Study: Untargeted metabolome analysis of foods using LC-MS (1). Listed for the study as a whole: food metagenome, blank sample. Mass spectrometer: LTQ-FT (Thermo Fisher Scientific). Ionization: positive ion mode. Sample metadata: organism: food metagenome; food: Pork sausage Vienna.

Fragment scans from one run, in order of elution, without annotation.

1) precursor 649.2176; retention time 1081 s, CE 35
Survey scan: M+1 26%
data <- data.frame(mass_to_charge = c(280.0839, 325.0163, 399.7807, 486.9999, 509.4360, 527.3547, 529.3880, 559.2341, 589.2469, 632.2463),
  rel = c(36, 25, 16, 67, 15, 7, 100, 10, 5, 34))

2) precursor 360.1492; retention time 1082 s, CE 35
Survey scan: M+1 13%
data <- data.frame(mass_to_charge = c(162.9391, 180.8736, 288.7871, 324.8880, 342.0691, 342.9306),
  rel = c(3, 2, 3, 100, 6, 12))

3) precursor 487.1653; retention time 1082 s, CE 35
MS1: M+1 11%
data <- data.frame(mass_to_charge = c(144.9738, 259.1420, 288.8362, 324.9384, 333.3990, 334.8464, 366.3419, 369.3907, 390.2636, 427.9164, 437.3914, 440.9138, 442.3627, 450.1194),
  rel = c(4, 8, 3, 100, 4, 4, 20, 3, 5, 16, 9, 6, 16, 12))

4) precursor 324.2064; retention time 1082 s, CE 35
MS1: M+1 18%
data <- data.frame(mass_to_charge = c(212.0138, 268.1371),
  rel = c(4, 100))

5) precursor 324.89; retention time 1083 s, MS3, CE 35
data <- data.frame(mass_to_charge = c(96.6036, 126.6691, 145.0010, 162.7386, 271.0235, 289.0597),
  rel = c(16, 26, 59, 47, 78, 100))

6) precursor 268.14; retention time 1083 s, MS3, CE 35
data <- data.frame(mass_to_charge = c(212.0596, 252.1916),
  rel = c(100, 6))

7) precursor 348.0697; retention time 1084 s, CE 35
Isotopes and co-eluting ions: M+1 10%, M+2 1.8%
data <- data.frame(mass_to_charge = c(118.9819, 136.0067, 250.1315),
  rel = c(4, 100, 2))

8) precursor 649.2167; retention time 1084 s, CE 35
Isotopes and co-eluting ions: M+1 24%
data <- data.frame(mass_to_charge = c(306.1553, 307.2992, 324.1463, 324.8415, 354.8611, 486.8837, 514.4432, 527.2084, 529.3902, 536.7239, 559.1866, 603.0235, 605.3026, 630.8876),
  rel = c(100, 71, 22, 36, 18, 77, 26, 15, 78, 24, 35, 40, 46, 25))

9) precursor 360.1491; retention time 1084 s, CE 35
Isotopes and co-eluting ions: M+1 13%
data <- data.frame(mass_to_charge = c(162.8679, 288.1779, 289.0787, 306.6922, 324.3620, 325.0244, 342.1625, 342.9793),
  rel = c(2, 3, 4, 3, 10, 100, 10, 10))

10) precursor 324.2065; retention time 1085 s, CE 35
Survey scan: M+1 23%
data <- data.frame(mass_to_charge = c(212.1019, 268.1476),
  rel = c(5, 100))

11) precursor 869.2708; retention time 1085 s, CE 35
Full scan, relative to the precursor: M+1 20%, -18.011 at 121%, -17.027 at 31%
data <- data.frame(mass_to_charge = c(527.1424, 636.2010, 771.1986, 823.0717),
  rel = c(100, 97, 67, 25))

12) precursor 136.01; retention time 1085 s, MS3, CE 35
data <- data.frame(mass_to_charge = c(69.9927),
  rel = c(100))

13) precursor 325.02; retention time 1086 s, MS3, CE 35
data <- data.frame(mass_to_charge = c(96.9262, 144.8955, 162.8907, 204.5597, 246.0266, 252.9679, 271.0916, 288.9548),
  rel = c(5, 68, 100, 8, 7, 11, 16, 44))

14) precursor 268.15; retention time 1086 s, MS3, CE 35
data <- data.frame(mass_to_charge = c(184.0053, 212.0590, 252.2088),
  rel = c(2, 100, 6))

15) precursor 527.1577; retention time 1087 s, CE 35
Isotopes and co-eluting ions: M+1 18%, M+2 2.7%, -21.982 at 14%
data <- data.frame(mass_to_charge = c(203.0911, 305.0815, 347.1451, 348.2740, 365.1773, 366.1442, 407.3342, 467.3036, 468.3187, 509.2109, 510.3818),
  rel = c(2, 3, 58, 2, 100, 4, 3, 36, 4, 15, 2))

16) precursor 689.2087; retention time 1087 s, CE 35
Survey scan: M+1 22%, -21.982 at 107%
data <- data.frame(mass_to_charge = c(347.2122, 348.2250, 365.2219, 366.2888, 467.4246, 468.3244, 509.2307, 510.2579, 527.2447, 528.2484, 569.3928, 629.3616, 630.4836, 671.3511),
  rel = c(20, 2, 32, 2, 5, 1, 60, 5, 100, 7, 3, 54, 4, 7))

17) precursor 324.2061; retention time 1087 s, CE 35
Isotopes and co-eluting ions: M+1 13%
data <- data.frame(mass_to_charge = c(212.1183, 268.1010),
  rel = c(2, 100))

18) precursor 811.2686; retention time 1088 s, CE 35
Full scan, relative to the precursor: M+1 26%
data <- data.frame(mass_to_charge = c(306.8770, 486.2263, 486.8809, 528.2770, 663.9225, 681.8380, 691.3544, 713.6559, 748.7597, 765.8400),
  rel = c(46, 36, 17, 11, 62, 65, 100, 20, 72, 34))

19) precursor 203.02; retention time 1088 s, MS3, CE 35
data <- data.frame(mass_to_charge = c(68.6340, 142.9052, 185.8215),
  rel = c(100, 39, 89))

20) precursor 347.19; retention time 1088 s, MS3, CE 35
data <- data.frame(mass_to_charge = c(184.8532, 203.0115, 267.2941, 317.1395, 329.3643),
  rel = c(91, 100, 26, 99, 16))

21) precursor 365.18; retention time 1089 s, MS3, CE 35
data <- data.frame(mass_to_charge = c(154.9033, 185.0916, 202.9827, 245.2339, 275.0562, 305.0205, 347.2776),
  rel = c(3, 2, 100, 9, 4, 60, 36))

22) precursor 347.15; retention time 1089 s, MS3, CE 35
data <- data.frame(mass_to_charge = c(87.7345, 185.0306, 202.8922, 303.1970),
  rel = c(4, 100, 3, 4))

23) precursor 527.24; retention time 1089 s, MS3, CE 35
data <- data.frame(mass_to_charge = c(184.9629, 202.9159, 274.9829, 305.1064, 347.1196, 365.1426, 366.0383, 406.8626, 467.1807, 468.1887, 479.1401, 509.3599, 510.2639),
  rel = c(3, 2, 1, 9, 77, 100, 2, 5, 48, 6, 3, 9, 4))

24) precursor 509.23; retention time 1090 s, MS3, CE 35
data <- data.frame(mass_to_charge = c(347.0397, 491.4150),
  rel = c(100, 2))

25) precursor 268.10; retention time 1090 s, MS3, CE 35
data <- data.frame(mass_to_charge = c(212.0977, 252.2304),
  rel = c(100, 8))

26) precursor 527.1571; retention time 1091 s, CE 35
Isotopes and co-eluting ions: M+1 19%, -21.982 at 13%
data <- data.frame(mass_to_charge = c(203.0689, 305.1512, 347.1644, 348.2670, 365.1976, 366.2267, 408.3670, 467.2708, 479.4912, 509.3481),
  rel = c(4, 2, 50, 4, 100, 6, 1, 35, 1, 20))

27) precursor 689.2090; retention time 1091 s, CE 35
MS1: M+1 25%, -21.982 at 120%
data <- data.frame(mass_to_charge = c(305.2173, 347.2040, 348.2392, 365.1376, 366.2509, 467.2994, 509.2244, 510.2047, 527.2099, 528.2176, 569.1890, 629.3600, 630.4021, 671.3808),
  rel = c(1, 24, 4, 32, 1, 7, 63, 6, 100, 5, 4, 51, 7, 8))

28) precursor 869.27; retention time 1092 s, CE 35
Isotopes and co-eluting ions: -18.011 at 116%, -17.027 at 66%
data <- data.frame(mass_to_charge = c(298.9521, 402.1498, 459.4756, 527.5605, 602.8402, 677.3895, 706.5546, 712.9763, 719.2079, 750.8802, 771.0389, 798.2659, 808.6662, 809.3998),
  rel = c(7, 28, 7, 85, 22, 25, 17, 28, 7, 12, 48, 7, 21, 100))

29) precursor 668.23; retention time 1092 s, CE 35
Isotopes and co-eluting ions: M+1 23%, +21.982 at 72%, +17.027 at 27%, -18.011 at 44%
data <- data.frame(mass_to_charge = c(321.8950, 325.1453, 389.9025, 548.4691, 608.4125),
  rel = c(32, 68, 100, 35, 48))

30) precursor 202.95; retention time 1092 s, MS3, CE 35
data <- data.frame(mass_to_charge = c(68.7028, 97.7140, 134.7836, 140.6324, 184.8764, 193.2258),
  rel = c(94, 23, 25, 18, 100, 90))

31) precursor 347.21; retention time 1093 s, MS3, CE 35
data <- data.frame(mass_to_charge = c(122.8198, 184.9784, 202.8877, 287.1616, 316.9032),
  rel = c(6, 100, 11, 7, 27))

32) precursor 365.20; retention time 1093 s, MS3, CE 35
data <- data.frame(mass_to_charge = c(203.1496, 204.0717, 245.2176, 275.2473, 305.2212, 347.2556),
  rel = c(100, 1, 11, 20, 86, 35))

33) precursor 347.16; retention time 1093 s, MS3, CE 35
data <- data.frame(mass_to_charge = c(138.0593, 167.1208, 185.1276),
  rel = c(55, 26, 100))

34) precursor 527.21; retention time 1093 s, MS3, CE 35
data <- data.frame(mass_to_charge = c(203.1471, 305.0045, 329.0035, 347.2896, 348.4208, 365.2752, 365.9850, 456.5502, 467.3820, 468.3276, 509.4691),
  rel = c(2, 8, 5, 24, 1, 100, 3, 3, 48, 9, 2))

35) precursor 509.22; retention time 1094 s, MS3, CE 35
data <- data.frame(mass_to_charge = c(347.1859, 428.7735, 491.3111),
  rel = c(100, 4, 5))

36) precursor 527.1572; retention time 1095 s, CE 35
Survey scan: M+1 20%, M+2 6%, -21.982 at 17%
data <- data.frame(mass_to_charge = c(184.9620, 203.1120, 305.0743, 347.2273, 348.1669, 365.1611, 366.1798, 407.3197, 467.2342, 468.2928, 479.2305, 509.2413, 510.3843),
  rel = c(2, 2, 3, 57, 2, 100, 5, 2, 29, 5, 1, 15, 1))

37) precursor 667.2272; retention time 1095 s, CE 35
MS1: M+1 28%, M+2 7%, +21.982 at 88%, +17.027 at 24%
data <- data.frame(mass_to_charge = c(428.0325, 527.1505, 576.9865, 650.2033),
  rel = c(62, 21, 100, 25))

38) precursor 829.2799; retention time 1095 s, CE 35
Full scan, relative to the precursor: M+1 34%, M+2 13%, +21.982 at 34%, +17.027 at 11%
data <- data.frame(mass_to_charge = c(366.3665, 486.9842, 658.3111, 667.4009, 717.9836, 723.2409, 798.7057, 810.4884, 811.6508),
  rel = c(12, 64, 34, 31, 95, 32, 23, 100, 13))

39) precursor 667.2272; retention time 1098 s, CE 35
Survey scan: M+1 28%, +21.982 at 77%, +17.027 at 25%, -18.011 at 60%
data <- data.frame(mass_to_charge = c(254.9574, 487.1636, 527.2361, 585.5912, 648.3550),
  rel = c(8, 36, 100, 47, 37))

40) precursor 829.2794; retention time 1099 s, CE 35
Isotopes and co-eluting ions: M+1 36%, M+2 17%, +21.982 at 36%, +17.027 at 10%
data <- data.frame(mass_to_charge = c(667.1714, 689.7416),
  rel = c(100, 36))

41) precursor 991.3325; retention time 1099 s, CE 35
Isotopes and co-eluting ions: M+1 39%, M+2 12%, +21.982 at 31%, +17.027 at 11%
data <- data.frame(mass_to_charge = c(306.3168, 425.9006, 476.1906, 482.4113, 526.9112, 648.2202, 714.6052, 721.9397, 758.8639, 820.1711, 854.8263),
  rel = c(61, 55, 21, 100, 65, 19, 17, 85, 21, 37, 33))

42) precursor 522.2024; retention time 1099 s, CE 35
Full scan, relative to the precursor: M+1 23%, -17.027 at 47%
data <- data.frame(mass_to_charge = c(233.2446, 270.9302, 307.2449, 324.9918, 342.8520, 390.2615, 426.4274, 485.4496, 486.9088, 503.0699, 504.3172, 504.9230, 505.7231, 514.2682),
  rel = c(1, 1, 1, 52, 5, 2, 3, 3, 100, 5, 31, 46, 3, 1))

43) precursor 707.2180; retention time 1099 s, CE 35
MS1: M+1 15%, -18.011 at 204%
data <- data.frame(mass_to_charge = c(330.1418, 365.1974, 527.2179, 578.5107, 647.3536, 671.2204),
  rel = c(1, 100, 2, 2, 1, 1))

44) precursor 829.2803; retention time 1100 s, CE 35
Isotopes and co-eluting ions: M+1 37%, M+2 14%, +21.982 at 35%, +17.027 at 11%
data <- data.frame(mass_to_charge = c(366.3474, 452.3216, 486.9322, 682.1683, 793.3959),
  rel = c(100, 37, 43, 43, 97))

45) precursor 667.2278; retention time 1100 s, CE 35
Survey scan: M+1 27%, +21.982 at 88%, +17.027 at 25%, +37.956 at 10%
data <- data.frame(mass_to_charge = c(288.9838, 325.2616, 342.7746, 428.9955, 486.7679, 500.9846, 527.2531, 547.9012, 548.7953, 549.3965, 613.1277, 644.9930, 648.9282),
  rel = c(3, 20, 7, 11, 87, 6, 100, 10, 11, 17, 15, 8, 36))

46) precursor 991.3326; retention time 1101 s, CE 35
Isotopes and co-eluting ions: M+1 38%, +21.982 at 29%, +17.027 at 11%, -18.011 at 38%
data <- data.frame(mass_to_charge = c(527.3025, 639.7804, 821.3439, 843.9697),
  rel = c(70, 11, 100, 10))

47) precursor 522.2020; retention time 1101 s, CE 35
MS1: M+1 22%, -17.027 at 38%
data <- data.frame(mass_to_charge = c(269.8979, 324.9322, 342.1217, 343.1660, 389.7894, 432.3837, 450.1964, 450.8654, 466.9250, 468.9073, 486.2890, 486.9988, 504.7898, 505.9030),
  rel = c(2, 64, 7, 22, 2, 2, 4, 2, 3, 2, 50, 100, 39, 2))

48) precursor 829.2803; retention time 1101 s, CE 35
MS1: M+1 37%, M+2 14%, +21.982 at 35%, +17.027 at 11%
data <- data.frame(mass_to_charge = c(486.8815, 752.3969),
  rel = c(32, 100))

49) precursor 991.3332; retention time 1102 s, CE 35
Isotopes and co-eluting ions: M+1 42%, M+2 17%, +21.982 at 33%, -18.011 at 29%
data <- data.frame(mass_to_charge = c(753.4197, 839.6395),
  rel = c(100, 15))

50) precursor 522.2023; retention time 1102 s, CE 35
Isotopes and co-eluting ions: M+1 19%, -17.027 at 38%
data <- data.frame(mass_to_charge = c(174.8865, 323.1099, 324.9701, 343.1316, 384.4570, 432.1235, 433.1254, 437.2596, 469.0712, 484.2327, 486.2247, 487.0101, 490.1638, 504.7487),
  rel = c(3, 2, 73, 5, 4, 4, 2, 4, 2, 2, 68, 81, 2, 100))

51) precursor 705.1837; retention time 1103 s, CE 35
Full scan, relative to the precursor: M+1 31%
data <- data.frame(mass_to_charge = c(293.0551, 365.2381, 425.3005, 543.0189, 557.8633, 559.0146, 586.9270, 591.1503),
  rel = c(2, 100, 3, 2, 3, 3, 2, 1))

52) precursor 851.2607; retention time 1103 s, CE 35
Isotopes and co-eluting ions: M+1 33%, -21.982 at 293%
data <- data.frame(mass_to_charge = c(347.1260, 365.1548, 509.2781, 510.2650, 527.2555, 528.3203, 629.4442, 671.3184, 689.3624, 690.3588, 731.3508, 791.2203, 792.3106, 833.4096),
  rel = c(7, 4, 18, 2, 32, 2, 6, 28, 100, 6, 5, 31, 5, 3))

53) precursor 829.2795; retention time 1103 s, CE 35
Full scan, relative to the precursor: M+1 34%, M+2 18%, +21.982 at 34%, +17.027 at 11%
data <- data.frame(mass_to_charge = c(592.2070, 648.8978, 667.1255, 705.4625, 739.6536, 811.3384),
  rel = c(70, 75, 33, 100, 88, 26))

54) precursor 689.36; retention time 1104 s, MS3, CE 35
data <- data.frame(mass_to_charge = c(203.0214, 347.1398, 365.2113, 366.3803, 407.4267, 467.1540, 509.2094, 525.2862, 527.3030, 528.3981, 629.3782, 630.5309),
  rel = c(2, 13, 18, 2, 2, 6, 37, 1, 100, 14, 44, 3))

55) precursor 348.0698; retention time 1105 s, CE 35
data <- data.frame(mass_to_charge = c(119.0961, 135.9565),
  rel = c(2, 100))

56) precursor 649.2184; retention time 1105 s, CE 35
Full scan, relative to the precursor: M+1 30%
data <- data.frame(mass_to_charge = c(367.1297, 487.0203, 489.0977, 559.2636, 597.4341, 631.0797),
  rel = c(65, 26, 12, 21, 100, 25))

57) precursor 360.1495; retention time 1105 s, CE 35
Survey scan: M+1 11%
data <- data.frame(mass_to_charge = c(162.8739, 180.7949, 289.0215, 324.9494, 342.0869, 343.0025),
  rel = c(3, 1, 4, 100, 8, 8))

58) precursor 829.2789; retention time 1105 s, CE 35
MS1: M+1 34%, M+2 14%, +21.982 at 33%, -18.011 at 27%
data <- data.frame(mass_to_charge = c(711.3381),
  rel = c(100))

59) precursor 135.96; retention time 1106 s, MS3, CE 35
data <- data.frame(mass_to_charge = c(88.5650),
  rel = c(100))

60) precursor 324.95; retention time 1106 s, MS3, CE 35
data <- data.frame(mass_to_charge = c(96.8986, 144.9265, 162.8127, 241.0626, 271.0179, 288.6172),
  rel = c(7, 26, 77, 22, 100, 40))

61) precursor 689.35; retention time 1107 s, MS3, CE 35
data <- data.frame(mass_to_charge = c(342.8762, 347.0459, 365.3305, 467.4836, 499.4025, 509.3353, 510.4784, 527.1896, 527.8555, 599.6506, 629.4809, 671.4088),
  rel = c(3, 9, 9, 10, 5, 37, 4, 100, 2, 2, 20, 8))

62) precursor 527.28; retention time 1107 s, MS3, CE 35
data <- data.frame(mass_to_charge = c(202.9713, 305.0751, 347.2103, 365.1758, 467.4820, 468.3950),
  rel = c(15, 27, 73, 100, 70, 22))

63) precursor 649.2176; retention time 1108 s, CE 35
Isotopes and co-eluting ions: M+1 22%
data <- data.frame(mass_to_charge = c(306.0701, 325.2307, 365.1569, 385.1164, 486.7996, 499.3184, 529.3415, 542.9553, 559.1318, 613.9803, 630.8081),
  rel = c(18, 47, 14, 9, 4, 8, 100, 12, 22, 4, 31))

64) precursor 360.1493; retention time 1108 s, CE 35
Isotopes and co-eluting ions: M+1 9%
data <- data.frame(mass_to_charge = c(162.9250, 288.9022, 324.9575, 342.0955, 342.8920),
  rel = c(2, 5, 100, 9, 10))

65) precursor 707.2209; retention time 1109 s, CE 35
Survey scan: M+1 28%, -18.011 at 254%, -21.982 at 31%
data <- data.frame(mass_to_charge = c(365.2204, 366.2211, 439.0502, 439.7086, 668.8866, 673.2170),
  rel = c(100, 1, 1, 1, 2, 1))

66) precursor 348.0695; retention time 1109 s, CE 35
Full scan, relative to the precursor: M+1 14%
data <- data.frame(mass_to_charge = c(118.9996, 135.9392, 258.0458, 304.3524, 329.2396, 330.2311),
  rel = c(11, 100, 1, 3, 1, 2))

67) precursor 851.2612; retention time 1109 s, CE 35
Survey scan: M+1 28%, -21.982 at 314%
data <- data.frame(mass_to_charge = c(347.1786, 365.1569, 467.3945, 509.3398, 527.3657, 629.3278, 670.7319, 671.4853, 689.2815, 690.3404, 731.3611, 791.2793, 792.5545, 833.4841),
  rel = c(5, 5, 2, 28, 32, 9, 3, 26, 100, 12, 3, 40, 7, 6))

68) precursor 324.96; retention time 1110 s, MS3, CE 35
data <- data.frame(mass_to_charge = c(116.8159, 127.0305, 144.9971, 162.9712, 205.1367, 211.6498, 258.8346, 270.9698, 276.9078, 288.6839, 320.6464),
  rel = c(5, 4, 31, 100, 3, 10, 6, 54, 4, 34, 7))

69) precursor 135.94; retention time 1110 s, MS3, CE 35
data <- data.frame(mass_to_charge = c(108.4744),
  rel = c(100))

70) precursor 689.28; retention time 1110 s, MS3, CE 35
data <- data.frame(mass_to_charge = c(347.1277, 365.3394, 390.2941, 446.1429, 467.2734, 509.2795, 527.2385, 528.3162, 599.2999, 629.2206, 630.5743),
  rel = c(15, 11, 1, 3, 4, 38, 100, 5, 4, 33, 2))

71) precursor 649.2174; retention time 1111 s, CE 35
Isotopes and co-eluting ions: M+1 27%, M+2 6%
data <- data.frame(mass_to_charge = c(270.7397, 325.0930, 486.1851, 486.9542, 493.5970, 529.2186, 530.8093, 550.9579, 559.4474, 588.8581, 596.4266, 613.0689),
  rel = c(3, 100, 16, 32, 8, 26, 11, 9, 10, 8, 10, 22))

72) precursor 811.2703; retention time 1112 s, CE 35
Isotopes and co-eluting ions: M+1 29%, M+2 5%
data <- data.frame(mass_to_charge = c(472.7216, 522.5731, 714.9616, 778.7238),
  rel = c(9, 100, 13, 16))

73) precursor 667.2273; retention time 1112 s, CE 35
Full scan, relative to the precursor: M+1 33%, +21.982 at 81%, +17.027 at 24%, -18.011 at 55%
data <- data.frame(mass_to_charge = c(330.1370, 481.5356, 487.9631, 527.2797, 528.1473, 530.2909, 630.1629, 638.7543, 649.9105),
  rel = c(55, 33, 13, 47, 100, 8, 73, 51, 76))

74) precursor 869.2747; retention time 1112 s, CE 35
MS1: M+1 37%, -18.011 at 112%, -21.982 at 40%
data <- data.frame(mass_to_charge = c(831.0168),
  rel = c(100))

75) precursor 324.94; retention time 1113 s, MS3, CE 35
data <- data.frame(mass_to_charge = c(92.3030, 96.9374, 108.9633, 144.9989, 161.9021, 162.8322, 204.8102, 222.8669, 240.9857, 246.8866, 252.8593, 271.0272, 288.7644),
  rel = c(7, 4, 4, 21, 2, 100, 5, 7, 5, 3, 8, 61, 60))

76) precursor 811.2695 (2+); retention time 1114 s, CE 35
data <- data.frame(mass_to_charge = c(316.1973, 1621.8698),
  rel = c(100, 20))

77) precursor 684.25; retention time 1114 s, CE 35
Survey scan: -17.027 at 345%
data <- data.frame(mass_to_charge = c(233.1172, 290.1839, 341.1226, 342.9591, 429.4852, 522.2380, 603.2855, 648.8210, 666.5754),
  rel = c(13, 6, 18, 24, 8, 13, 11, 100, 42))

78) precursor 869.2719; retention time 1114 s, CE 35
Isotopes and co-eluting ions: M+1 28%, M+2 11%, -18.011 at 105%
data <- data.frame(mass_to_charge = c(233.8088, 483.2036, 527.4161, 770.9627, 790.6800, 809.1409, 851.5010),
  rel = c(65, 9, 69, 46, 35, 20, 100))

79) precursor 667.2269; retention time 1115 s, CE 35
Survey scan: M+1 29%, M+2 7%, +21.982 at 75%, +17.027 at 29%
data <- data.frame(mass_to_charge = c(326.0889, 344.1900, 383.2006, 486.7141, 488.0686, 543.2730, 605.2719, 611.1346, 649.6711),
  rel = c(39, 32, 16, 67, 72, 43, 33, 13, 100))

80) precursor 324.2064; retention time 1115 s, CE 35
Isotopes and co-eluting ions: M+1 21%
data <- data.frame(mass_to_charge = c(268.1150, 268.8774),
  rel = c(100, 2))

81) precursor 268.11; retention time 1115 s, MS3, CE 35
data <- data.frame(mass_to_charge = c(183.9416, 212.1343, 252.0738),
  rel = c(1, 100, 9))

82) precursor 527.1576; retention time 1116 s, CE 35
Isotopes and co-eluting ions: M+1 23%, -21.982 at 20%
data <- data.frame(mass_to_charge = c(305.1740, 347.1069, 348.2146, 365.2559, 366.1406, 407.1855, 467.2416, 468.3292, 479.5372, 509.3472, 510.2960),
  rel = c(3, 56, 6, 100, 6, 3, 43, 5, 2, 12, 2))

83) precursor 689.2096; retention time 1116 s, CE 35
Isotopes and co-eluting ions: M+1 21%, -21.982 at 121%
data <- data.frame(mass_to_charge = c(347.2184, 348.2193, 365.1702, 366.1316, 467.2499, 468.2852, 509.2092, 510.3459, 527.3284, 528.3444, 569.3172, 629.3289, 630.3331, 671.3545),
  rel = c(29, 1, 37, 2, 7, 3, 62, 8, 100, 10, 3, 45, 7, 10))

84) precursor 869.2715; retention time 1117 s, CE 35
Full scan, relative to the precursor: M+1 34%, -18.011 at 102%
data <- data.frame(mass_to_charge = c(486.9340, 527.3920, 602.3861, 671.7543, 707.0685),
  rel = c(20, 100, 20, 15, 17))

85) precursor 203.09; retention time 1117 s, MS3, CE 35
data <- data.frame(mass_to_charge = c(112.8409, 142.8946),
  rel = c(26, 100))

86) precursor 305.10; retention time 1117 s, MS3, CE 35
data <- data.frame(mass_to_charge = c(126.4217, 245.0150, 287.1412),
  rel = c(3, 100, 4))

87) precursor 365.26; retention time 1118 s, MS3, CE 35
data <- data.frame(mass_to_charge = c(203.1216, 245.2358, 274.7726, 305.1029, 306.2167, 347.2187, 348.2704),
  rel = c(59, 9, 10, 100, 5, 43, 2))

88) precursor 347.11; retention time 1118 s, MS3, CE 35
data <- data.frame(mass_to_charge = c(184.9772, 203.1282, 257.1331, 317.3015),
  rel = c(100, 4, 10, 15))

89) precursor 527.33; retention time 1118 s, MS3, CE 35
data <- data.frame(mass_to_charge = c(184.8788, 347.2954, 365.3088, 365.9708, 437.2747, 467.2522),
  rel = c(5, 66, 100, 13, 20, 61))

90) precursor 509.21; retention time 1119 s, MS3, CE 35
data <- data.frame(mass_to_charge = c(242.7306, 283.7946, 347.1399, 348.2394, 389.1396, 468.0568),
  rel = c(1, 3, 100, 12, 3, 1))

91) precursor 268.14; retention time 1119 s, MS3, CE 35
data <- data.frame(mass_to_charge = c(165.9330, 183.9897, 212.1046, 252.2766),
  rel = c(2, 3, 100, 4))
